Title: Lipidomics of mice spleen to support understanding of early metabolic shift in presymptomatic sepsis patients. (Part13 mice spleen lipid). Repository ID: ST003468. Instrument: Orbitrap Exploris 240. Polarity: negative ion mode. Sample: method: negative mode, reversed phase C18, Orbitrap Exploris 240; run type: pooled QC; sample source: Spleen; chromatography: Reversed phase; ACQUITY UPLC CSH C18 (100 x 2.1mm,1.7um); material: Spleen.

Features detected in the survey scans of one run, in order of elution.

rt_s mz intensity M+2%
496 421.226 1.7e5 -
496 795.166 1.4e5 -
496 757.190 9.9e4 59
496 494.106 2.6e5 -
496 491.359 1.7e5 -
496 793.169 1.6e5 -
496 830.474 1.4e5 -
496 595.100 1.2e5 -
496 445.084 9.0e4 -
497 944.457 4.3e5 -
497 308.908 1.5e5 -
497 1086.129 1.2e5 59
497 891.436 1.1e5 -
497 903.104 9.6e4 -
497 805.475 9.6e4 -
497 904.108 9.2e4 -
498 1006.427 1.9e5 -
498 902.113 1.8e5 -
498 892.085 1.8e5 74
498 860.492 1.2e5 -
498 1005.426 1.1e5 -
498 928.481 9.1e4 -
498 934.431 8.9e4 -
498 504.135 2.6e5 -
498 1012.444 1.5e5 22
498 820.187 1.2e5 -
498 831.485 1.2e5 -
498 892.442 1.1e5 60
498 794.168 1.1e5 -
498 1494.030 1.1e5 41
499 502.137 3.8e5 -
499 882.487 3.3e5 -
499 636.278 3.2e5 -
499 937.181 2.6e5 63
499 804.470 1.9e5 -
499 1074.417 1.4e5 -
499 908.487 1.2e5 -
499 950.475 1.0e5 -
499 310.905 1.0e5 -
499 558.465 9.7e4 -
499 626.252 9.5e4 -
499 960.431 8.9e4 -
500 492.109 2.7e5 -
500 568.495 2.1e5 -
500 636.481 1.6e5 -
500 790.556 1.6e5 -
500 1007.432 9.5e4 -
501 899.564 1.8e5 -
501 896.150 1.3e5 -
502 893.155 3.5e5 70
502 257.819 2.3e5 -
502 836.583 1.2e5 -
504 871.569 1.4e5 21
506 776.521 2.4e5 19
506 841.578 2.1e5 -
506 223.840 1.1e5 -
506 834.526 1.1e5 -
507 221.842 6.0e5 -
507 836.543 3.9e5 17
507 817.157 1.0e5 -
508 790.536 5.2e5 16
508 816.575 1.2e5 -
508 840.575 3.8e5 -
508 808.510 1.8e5 -
508 870.483 1.4e5 -
510 902.483 1.6e5 -
510 953.122 1.2e5 -
510 762.565 3.0e5 -
510 954.122 1.2e5 57
510 970.473 9.8e4 -
511 255.822 2.5e5 -
512 205.840 5.3e5 -
512 207.837 5.2e5 -
512 217.866 3.2e5 -
512 903.487 1.1e5 -
512 840.515 2.6e5 -
514 297.869 9.5e4 -
514 416.074 9.1e4 -
514 209.834 1.8e5 -
514 201.802 8.9e4 -
518 880.566 2.5e5 -
518 722.513 2.2e5 13
518 221.889 1.3e5 -
518 616.224 9.3e4 -
519 263.889 1.7e5 -
519 219.892 1.4e5 -
519 220.814 9.4e4 -
520 881.570 1.4e5 -
520 942.538 1.4e5 18
521 1010.525 9.2e4 -
522 310.931 1.3e5 -
523 947.181 1.1e5 -
523 299.866 1.0e5 -
524 743.139 1.6e5 63
525 229.920 3.0e5 -
525 231.917 1.9e5 -
525 352.853 1.5e5 -
525 313.968 1.4e5 -
525 303.939 1.4e5 -
527 709.551 2.0e5 -
528 816.575 3.0e5 14
528 778.560 4.2e5 -
530 913.580 4.8e5 16
530 766.537 2.8e5 13
530 1036.541 1.4e5 18
530 974.570 1.1e5 -
530 906.584 4.1e5 15
530 261.892 2.6e5 -
530 968.554 2.2e5 18
531 764.523 5.1e5 -
532 740.523 5.5e5 12
534 798.543 2.6e5 -
535 512.166 2.5e5 -
535 496.103 1.1e5 -
536 726.523 9.2e4 -
536 843.460 9.2e4 -
536 799.547 1.3e5 -
536 241.946 1.2e5 -
537 893.154 1.7e5 81
537 951.234 1.4e5 -
537 503.140 1.3e5 -
537 913.439 1.3e5 -
537 926.475 1.2e5 -
537 930.622 1.2e5 -
537 909.443 1.0e5 -
537 265.148 1.0e5 -
538 1446.033 4.1e5 38
538 780.471 3.2e5 46
538 982.427 2.7e5 20
538 836.494 2.0e5 31
538 868.442 2.0e5 -
538 1050.416 1.8e5 -
538 867.435 1.6e5 -
538 1013.088 1.2e5 -
538 995.078 1.2e5 79
538 910.434 1.1e5 57
538 326.188 1.1e5 -
538 1132.135 1.0e5 67
538 1043.397 9.1e4 -
538 858.486 4.7e5 15
538 884.486 2.6e5 -
538 820.478 2.6e5 21
538 988.444 2.5e5 -
538 807.485 2.2e5 -
538 842.458 1.7e5 -
538 856.494 1.6e5 -
538 922.578 1.5e5 -
538 1468.013 1.4e5 41
538 927.485 1.3e5 -
538 936.431 1.3e5 32
538 865.617 1.2e5 -
538 848.457 1.1e5 -
538 926.411 1.1e5 -
538 1118.403 9.1e4 -
538 883.354 9.1e4 108
538 1004.418 8.9e4 -
539 920.457 5.5e5 16
539 421.226 2.7e5 -
539 491.359 2.5e5 -
539 806.474 2.0e5 -
539 874.461 1.1e5 -
539 514.163 1.0e5 -
539 513.168 1.0e5 -
539 785.509 9.6e4 -
540 952.234 1.1e5 -
540 318.937 1.0e5 -
540 864.613 2.2e5 -
540 981.426 1.6e5 -
541 843.584 2.0e5 -
542 943.184 1.8e5 -
542 970.202 1.2e5 68
542 904.483 9.1e4 -
542 1021.199 1.8e5 -
542 946.578 1.8e5 27
542 905.554 1.1e5 -
543 1006.124 1.3e5 67
543 910.207 2.0e5 29
543 945.182 1.7e5 -
543 890.198 9.3e4 -
544 1027.160 3.8e5 35
544 1026.161 3.2e5 -
545 907.207 4.8e5 79
545 1456.074 1.9e5 47
545 889.196 9.9e4 -
545 981.117 9.8e4 79
545 667.140 9.7e4 -
545 752.523 5.9e5 -
545 953.232 1.2e5 -
546 816.515 4.6e5 -
546 1025.159 3.5e5 -
546 878.486 3.2e5 -
546 954.122 2.7e5 -
546 1107.467 1.1e5 -
546 461.116 8.9e4 -
547 790.539 2.9e5 -
547 983.537 2.0e5 -
547 904.606 1.3e5 -
547 801.126 1.1e5 65
547 239.949 3.5e5 -
547 766.539 3.4e5 -
